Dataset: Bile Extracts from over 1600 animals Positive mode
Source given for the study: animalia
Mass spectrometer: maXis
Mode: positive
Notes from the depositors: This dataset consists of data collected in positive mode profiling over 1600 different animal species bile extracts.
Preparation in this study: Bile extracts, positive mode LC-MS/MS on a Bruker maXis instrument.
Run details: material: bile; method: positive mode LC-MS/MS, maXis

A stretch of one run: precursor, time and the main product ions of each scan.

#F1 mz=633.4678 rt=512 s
m/z	intensidade %
158.9600	3
171.0640	4
183.0919	2
184.0755	3
200.9521	2
226.9426	13
232.0957	3
249.2241	2
260.1232	2
262.1076	2
317.2258	2
373.1771	2
507.3609	2
551.4474	2
630.4810	2
631.4473	4
631.5001	5
633.4720	100

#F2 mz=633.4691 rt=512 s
m/z	intensidade %
127.0319	2
127.0661	2
158.0627	2
158.9635	3
171.0651	3
189.1415	2
208.1352	2
226.8743	2
226.9506	14
252.8694	2
273.1098	2
507.3277	3
559.3847	3
559.5189	2
616.5166	2
630.4883	2
631.4561	4
633.4702	100

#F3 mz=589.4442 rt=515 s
m/z	intensidade %
121.0704	3
171.0444	5
171.0683	5
184.8934	7
190.9256	4
191.1407	3
200.9554	7
221.1243	3
226.9551	3
233.1735	3
249.9029	3
277.2124	3
317.1972	3
335.2182	13
459.2509	5
463.3094	5
587.4952	3
589.4460	100

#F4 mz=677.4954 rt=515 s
m/z	intensidade %
135.0031	6
158.9679	5
184.0736	29
200.9527	32
217.0778	6
226.9543	7
257.0988	5
268.9373	7
270.9766	9
336.8824	5
336.9235	8
357.2017	9
639.4507	11
640.4761	8
675.4408	6
675.4866	9
675.5224	15
677.4969	100

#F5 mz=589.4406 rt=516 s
m/z	intensidade %
146.9806	4
184.8879	10
195.0647	4
195.0947	6
200.9502	8
203.0571	4
216.9242	6
222.1195	4
223.1337	4
226.9549	4
235.1290	4
252.8673	6
335.2182	19
336.2257	8
586.4899	4
587.4074	4
587.4581	5
589.4492	100

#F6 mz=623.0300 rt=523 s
m/z	intensidade %
226.9515	13
291.9333	12
331.9568	18
333.9533	12
351.9657	16
393.9711	25
413.9662	17
415.9671	19
455.9738	14
476.0027	36
477.9753	34
540.0047	84
540.9843	13
541.0180	24
557.9735	12
558.0138	36
621.4563	13
623.0289	100

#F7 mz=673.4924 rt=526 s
m/z	intensidade %
138.0484	4
146.9785	4
200.9522	33
216.9248	9
226.9437	12
262.9512	4
277.2150	4
281.1638	5
335.2186	18
337.1944	5
339.2736	5
389.2281	6
391.2450	14
533.2975	4
641.4552	4
655.3881	4
671.4899	17
673.4976	100

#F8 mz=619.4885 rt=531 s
m/z	intensidade %
125.9893	23
192.1402	21
195.1021	14
216.9239	24
331.9609	31
335.2078	16
351.9629	16
353.9547	15
391.9785	15
393.9645	26
413.9783	17
457.9711	15
475.9895	23
477.9901	73
539.9909	100
540.9833	18
558.0161	40
617.4864	32

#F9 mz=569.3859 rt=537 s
m/z	intensidade %
136.0991	6
158.9653	32
184.8679	5
200.9479	7
208.2092	7
226.9476	35
252.8770	8
283.2711	7
296.8947	6
311.2756	7
312.3310	5
401.1931	10
499.3677	6
567.3755	7
569.3805	100

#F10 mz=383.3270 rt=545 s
m/z	intensidade %
97.0664	7
97.1041	10
105.0693	6
107.0853	6
109.1039	6
111.1141	7
119.0808	11
143.0890	7
147.0835	6
157.1019	6
163.1137	6
163.1544	6
173.1380	7
175.1136	14
183.1164	8
229.1590	7
247.2374	14
383.3250	100

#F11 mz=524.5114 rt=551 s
m/z	intensidade %
184.8825	6
190.9257	6
196.2038	5
200.9554	5
208.2033	24
222.2209	17
223.2123	4
226.9396	5
238.2500	13
240.2285	4
240.2772	4
250.1826	4
250.2538	100
251.2303	7
251.2609	27
264.2639	6
268.2675	13
521.4285	5

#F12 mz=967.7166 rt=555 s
m/z	intensidade %
109.0182	5
158.9669	8
216.9254	6
226.9537	23
322.1000	6
325.2226	5
328.1919	6
353.2269	13
353.2528	9
421.2213	7
567.4457	6
637.4547	7
671.5023	10
672.4594	8
687.4769	15
965.6517	8
965.7070	8
967.7185	100
